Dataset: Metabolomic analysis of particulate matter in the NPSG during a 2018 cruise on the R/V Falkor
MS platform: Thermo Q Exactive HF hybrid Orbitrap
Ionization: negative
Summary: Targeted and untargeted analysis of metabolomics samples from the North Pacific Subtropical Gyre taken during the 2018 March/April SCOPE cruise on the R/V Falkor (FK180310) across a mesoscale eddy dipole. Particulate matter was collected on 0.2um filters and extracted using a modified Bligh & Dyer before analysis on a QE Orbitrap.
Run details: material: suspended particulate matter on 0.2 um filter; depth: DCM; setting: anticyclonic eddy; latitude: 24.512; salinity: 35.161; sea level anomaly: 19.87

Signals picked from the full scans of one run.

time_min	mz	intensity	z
0.33	150.066	3.1e5	-
0.33	124.051	3.1e5	-
0.33	61.027	2.5e5	-
0.33	72.008	2.4e5	-
0.33	114.019	2.4e5	-
0.33	97.040	2.0e5	-
0.33	100.039	1.8e5	-
0.33	157.015	1.8e5	-
0.33	146.071	1.1e5	-
0.36	120.056	4.6e5	-
0.36	118.040	4.3e5	-
0.36	285.134	1.8e5	-
0.36	303.145	1.8e5	-
0.36	103.039	1.8e5	-
0.37	60.982	6.6e5	-
0.37	101.023	2.8e5	-
0.37	227.376	2.4e5	-
0.37	266.905	1.8e5	-
0.37	124.998	1.3e5	-
0.39	331.177	1.9e5	-
0.39	391.198	1.9e5	-
0.39	261.135	1.5e5	-
0.40	60.979	1.5e5	-
0.42	405.213	1.7e5	-
0.42	363.167	1.4e5	-
0.45	123.044	1.4e5	-
0.48	229.144	2.4e5	-
0.48	227.372	2.3e5	-
0.48	81.045	2.1e5	-
0.48	111.055	1.2e5	-
0.50	120.056	6.0e5	-
0.50	121.051	5.6e5	-
0.50	131.035	5.1e5	-
0.50	171.067	5.0e5	-
0.50	157.051	4.8e5	-
0.50	133.051	3.9e5	-
0.50	186.078	3.2e5	-
0.50	61.005	2.0e5	-
0.50	227.092	1.5e5	-
0.50	245.139	1.5e5	-
0.50	191.092	1.2e5	-
0.53	61.017	3.0e5	-
0.53	107.024	1.7e5	-
0.53	119.034	1.7e5	-
0.56	130.040	5.6e5	-
0.56	239.140	2.0e5	-
0.56	183.066	1.2e5	-
0.57	312.902	1.7e5	-
0.57	249.098	1.2e5	-
0.57	167.071	1.0e5	-
0.59	134.035	3.4e5	-
0.59	199.134	1.8e5	-
0.59	301.129	1.4e5	-
0.61	217.071	1.9e5	-
0.62	82.029	4.1e5	-
0.62	227.368	2.4e5	-
0.62	60.975	2.0e5	-
0.62	65.997	1.9e5	-
0.62	111.044	1.7e5	-
0.62	137.035	1.6e5	-
0.62	93.008	1.2e5	-
0.64	261.098	1.3e5	-
0.64	313.130	1.1e5	-
0.64	125.899	9.7e4	-
0.65	60.974	2.2e5	-
0.65	200.173	1.8e5	-
0.65	365.182	1.1e5	-
0.68	393.213	1.1e5	-
0.70	363.167	1.8e5	-
0.70	301.166	1.6e5	-
0.70	83.049	1.5e5	-
0.70	389.182	1.3e5	-
0.71	290.133	1.5e5	-
0.71	405.213	1.5e5	-
0.71	189.113	1.5e5	-
0.71	361.151	1.0e5	-
0.73	75.993	2.2e5	-
0.73	169.086	1.6e5	-
0.73	336.328	1.6e5	-
0.73	205.108	1.1e5	-
0.74	60.869	5.3e5	-
0.74	312.902	1.0e5	-
0.74	243.160	9.6e4	-
0.76	60.974	1.9e5	-
0.76	61.010	1.5e5	-
0.76	214.153	9.2e4	-
0.79	124.998	1.7e5	-
0.80	60.947	3.9e5	-
0.80	154.086	9.4e4	-
0.82	345.156	1.5e5	-
0.82	261.098	1.2e5	-
0.82	203.056	1.1e5	-
0.82	225.113	1.1e5	-
0.82	315.181	8.4e4	-
0.84	87.044	4.6e5	-
0.84	301.129	1.5e5	-
0.84	71.013	1.4e5	-
0.84	96.984	1.0e5	-
0.84	191.092	9.8e4	-
0.85	231.124	1.4e5	-
0.85	281.249	1.1e5	-
0.90	92.024	7.1e5	-
0.90	82.040	6.7e5	-
0.90	65.013	6.4e5	-
0.90	68.013	5.5e5	-
0.90	123.055	5.5e5	-
0.90	82.029	5.2e5	-
0.90	131.035	5.2e5	-
0.90	65.997	5.2e5	-
0.90	105.045	5.1e5	-
0.90	136.051	5.1e5	-
0.90	134.035	4.6e5	-
0.90	120.056	4.6e5	-
0.90	163.062	4.5e5	-
0.90	148.051	4.4e5	-
0.90	118.040	3.6e5	-
0.90	133.051	3.6e5	-
0.90	186.078	3.4e5	-
0.90	124.051	2.9e5	-
0.90	122.035	2.9e5	-
0.90	114.018	2.0e5	-
0.90	336.328	1.8e5	-
0.90	319.140	1.5e5	-
0.90	96.056	1.3e5	-
0.91	155.071	2.6e5	-
0.91	227.363	2.2e5	-
0.93	129.055	5.6e5	-
0.93	257.140	1.9e5	-
0.93	359.172	1.7e5	-
0.94	60.870	6.1e5	-
0.94	132.983	1.2e5	-
0.94	74.024	1.1e5	-
0.96	112.984	1.4e5	-
0.97	227.359	2.2e5	-
0.97	249.098	1.2e5	-
0.97	293.125	1.1e5	-
0.99	199.097	1.7e5	-
0.99	299.150	1.4e5	-
0.99	283.119	1.4e5	-
1.00	130.040	4.3e5	-
1.00	157.051	4.3e5	-
1.00	150.066	4.1e5	-
1.00	107.043	4.0e5	-
1.00	290.133	1.5e5	-
1.00	301.166	1.5e5	-
1.00	123.044	9.1e4	-
1.02	83.049	1.5e5	-
1.02	93.008	1.5e5	-
1.03	299.114	1.1e5	-
1.03	357.192	1.1e5	-
1.05	124.998	2.0e5	-
1.05	227.092	1.8e5	-
1.05	215.165	1.6e5	-
1.05	189.113	1.4e5	-
1.06	134.035	4.3e5	-
1.06	95.024	2.6e5	-
1.06	114.019	1.9e5	-
1.06	158.008	1.3e5	-
1.06	115.003	1.2e5	-
1.08	393.213	1.7e5	-
1.08	239.140	1.6e5	-
1.08	249.098	1.5e5	-
1.10	60.016	1.7e5	-
1.10	146.071	1.5e5	-
1.10	229.144	1.5e5	-
1.10	206.075	1.4e5	-
1.11	82.040	6.2e5	-
1.11	92.024	5.3e5	-
1.11	121.051	3.9e5	-
1.11	107.024	2.9e5	-
1.11	110.035	2.5e5	-
1.11	138.066	2.0e5	-
1.11	137.035	1.4e5	-
1.13	100.039	1.7e5	-
1.13	345.156	1.6e5	-
1.14	125.060	1.2e5	-
1.14	319.140	1.2e5	-
1.16	111.044	1.7e5	-
1.16	277.166	1.6e5	-
1.16	261.135	1.5e5	-
1.17	61.027	2.9e5	-
1.17	96.969	1.3e5	-
1.19	96.008	2.0e5	-
1.19	373.187	1.7e5	-
1.19	61.116	1.4e5	-
1.20	61.009	1.9e5	-
1.22	389.182	1.6e5	-
1.23	118.040	3.2e5	-
1.23	162.067	1.7e5	-
1.23	71.013	1.3e5	-
1.23	216.095	1.1e5	-
1.25	60.869	6.1e5	-
1.25	96.976	3.1e5	-
1.25	101.034	2.1e5	-
1.25	261.098	1.5e5	-
1.25	349.187	1.2e5	-
1.26	114.935	6.5e5	-
1.26	191.092	2.1e5	-
1.26	137.035	1.0e5	-
1.28	134.960	1.6e5	-
1.28	231.124	1.6e5	-
1.28	166.050	1.3e5	-
1.29	131.035	3.8e5	-
1.29	74.024	1.1e5	-
1.31	229.108	2.3e5	-
1.31	278.133	2.0e5	-
1.31	63.999	1.5e5	-
1.31	255.087	1.4e5	-
1.31	117.928	1.2e5	-
1.32	60.957	2.2e5	-
1.32	405.213	1.3e5	-
1.32	123.044	1.0e5	-
1.34	100.984	5.5e5	-
1.34	61.003	2.2e5	-
1.34	299.150	1.8e5	-
1.35	72.008	2.2e5	-
1.35	247.082	1.6e5	-
1.37	60.869	7.0e5	-
1.37	287.114	2.3e5	-
1.37	200.173	1.5e5	-
1.37	112.984	1.1e5	-
1.37	365.182	9.9e4	-
1.39	61.017	6.7e5	-
1.39	61.027	2.0e5	-
1.39	61.010	2.0e5	-
1.39	60.974	1.8e5	-
1.39	125.060	1.6e5	-
1.39	363.166	1.4e5	-
1.39	239.140	1.0e5	-
1.40	319.140	1.6e5	-
1.40	293.161	1.2e5	-
1.40	336.328	1.2e5	-
1.40	125.899	8.0e4	-
1.42	96.984	9.3e4	-
1.43	329.161	1.6e5	-
1.45	331.140	1.9e5	-
1.45	61.998	1.7e5	-
1.46	130.040	3.4e5	-
1.46	61.027	2.8e5	-
1.46	114.019	1.7e5	-
1.46	158.007	1.2e5	-
1.48	124.998	1.5e5	-
1.48	167.071	1.2e5	-
1.49	297.153	3.0e5	-
1.49	389.182	1.9e5	-
1.49	156.942	1.6e5	-
1.51	249.098	1.5e5	-
1.51	205.108	1.3e5	-
1.52	117.055	1.5e5	-
1.52	74.024	1.4e5	-
1.54	111.055	2.2e5	-
1.54	153.091	1.2e5	-
1.55	82.040	6.4e5	-
1.55	92.024	6.4e5	-
1.55	121.051	4.4e5	-
1.55	136.051	4.0e5	-
1.55	81.045	3.7e5	-
1.55	124.051	3.5e5	-
1.55	148.051	3.4e5	-
1.55	110.035	3.2e5	-
1.55	122.035	3.2e5	-
1.55	147.066	2.6e5	-
1.55	65.997	2.5e5	-
1.55	61.009	1.8e5	-
1.55	293.125	1.2e5	-
1.57	144.964	6.2e5	-
1.57	127.075	1.3e5	-
1.57	269.140	1.0e5	-
1.57	260.122	9.1e4	-
1.58	60.957	2.8e5	-
1.60	61.027	2.9e5	-
1.60	229.144	2.3e5	-
1.60	287.150	1.1e5	-
1.60	365.182	9.0e4	-
1.61	359.268	2.1e5	-
1.61	285.135	2.1e5	-
1.61	235.082	1.9e5	-
1.61	355.240	1.7e5	-
1.63	166.957	1.4e5	-
1.63	211.134	1.3e5	-
1.64	227.345	2.3e5	-
1.64	186.154	1.3e5	-
1.64	293.161	1.1e5	-
1.64	167.071	1.0e5	-
1.66	114.935	7.0e5	-
1.66	209.094	2.5e5	-
1.67	172.138	3.1e5	-
1.67	358.262	2.5e5	-
1.67	349.187	1.3e5	-
1.67	115.003	9.8e4	-
1.69	374.257	2.9e5	-
1.69	61.036	2.8e5	-
1.69	133.051	1.5e5	-
1.69	301.166	1.4e5	-
1.69	213.113	1.4e5	-
1.69	188.939	1.3e5	-
1.69	147.066	1.2e5	-
1.69	283.119	1.1e5	-
1.70	293.176	2.5e5	-
1.70	217.071	1.9e5	-
1.70	101.034	1.6e5	-
1.70	375.262	1.5e5	-
1.70	405.213	1.5e5	-
1.70	255.087	7.9e4	-
1.72	213.149	5.3e5	-
1.72	235.119	3.7e5	-
1.72	61.017	2.5e5	-
1.72	377.279	1.4e5	-
1.72	257.939	1.2e5	-
1.73	114.935	5.9e5	-
1.73	227.347	2.2e5	-
1.73	215.165	1.5e5	-
1.73	431.229	1.1e5	-
1.75	365.182	1.5e5	-
1.75	433.245	1.1e5	-
1.77	373.250	1.9e5	-
1.78	60.957	2.7e5	-
1.78	247.082	1.1e5	-
1.80	68.013	3.2e5	-
1.80	148.051	2.7e5	-
1.80	185.118	2.0e5	-
1.80	60.974	1.8e5	-
1.80	336.328	1.5e5	-
1.81	242.176	6.0e5	-
1.81	105.935	1.1e5	-
1.83	260.122	1.7e5	-
1.84	129.091	5.4e5	-
1.84	303.145	2.4e5	-
1.84	199.134	1.6e5	-
1.86	169.086	2.0e5	-
1.86	293.161	1.7e5	-
1.87	95.979	4.8e5	-
1.87	305.124	2.2e5	-
1.87	299.114	1.9e5	-
1.87	163.076	1.0e5	-
1.89	317.161	5.0e5	-
1.89	171.102	4.6e5	-
1.89	273.098	2.7e5	-
1.89	227.129	2.6e5	-
1.89	117.018	1.4e5	-
1.90	185.027	1.7e5	-
1.90	145.086	1.5e5	-
1.92	207.012	3.5e5	-
1.92	383.096	2.5e5	-
1.92	60.016	1.6e5	-
1.92	239.140	1.5e5	-
1.92	225.113	1.4e5	-
1.92	241.144	1.4e5	-
1.92	287.150	1.3e5	-
1.93	178.843	4.5e5	-
1.93	74.024	2.4e5	-
1.93	71.013	1.1e5	-
1.95	176.843	6.2e5	-
1.95	158.911	5.7e5	-
1.95	160.911	5.4e5	-
1.95	180.840	4.2e5	-
1.95	178.839	2.6e5	-
1.95	331.177	2.2e5	-
1.95	153.091	1.5e5	-
1.95	166.050	1.4e5	-
1.95	381.882	1.2e5	-
1.95	274.138	1.2e5	-
1.96	215.092	6.5e5	-
1.96	227.344	2.4e5	-
1.96	449.240	1.4e5	-
1.98	112.984	1.4e5	-
1.98	393.214	1.3e5	-
1.99	114.935	6.1e5	-
1.99	114.019	2.0e5	-
1.99	293.125	1.7e5	-
1.99	96.969	1.5e5	-
1.99	97.028	1.1e5	-
1.99	144.056	9.7e4	-
2.01	65.997	6.9e5	-
2.01	120.056	6.5e5	-
2.01	87.008	6.4e5	-
2.01	148.051	5.4e5	-
2.01	134.035	5.0e5	-
2.01	136.051	4.8e5	-
2.01	131.035	4.5e5	-
2.01	107.024	4.5e5	-
2.01	105.045	4.4e5	-
2.01	121.051	4.4e5	-
2.01	111.055	4.4e5	-
2.01	150.066	4.2e5	-
2.01	123.055	4.1e5	-
2.01	130.040	4.0e5	-
2.01	163.062	3.9e5	-
2.01	81.045	3.7e5	-
2.01	237.124	3.7e5	-
2.01	147.066	3.5e5	-
2.01	133.051	3.3e5	-
2.01	124.051	3.2e5	-
2.01	138.066	2.8e5	-
2.01	95.024	2.7e5	-
2.01	162.067	2.7e5	-
2.01	307.140	2.6e5	-
2.01	84.008	2.5e5	-
2.01	241.108	2.4e5	-
2.01	99.019	2.3e5	-
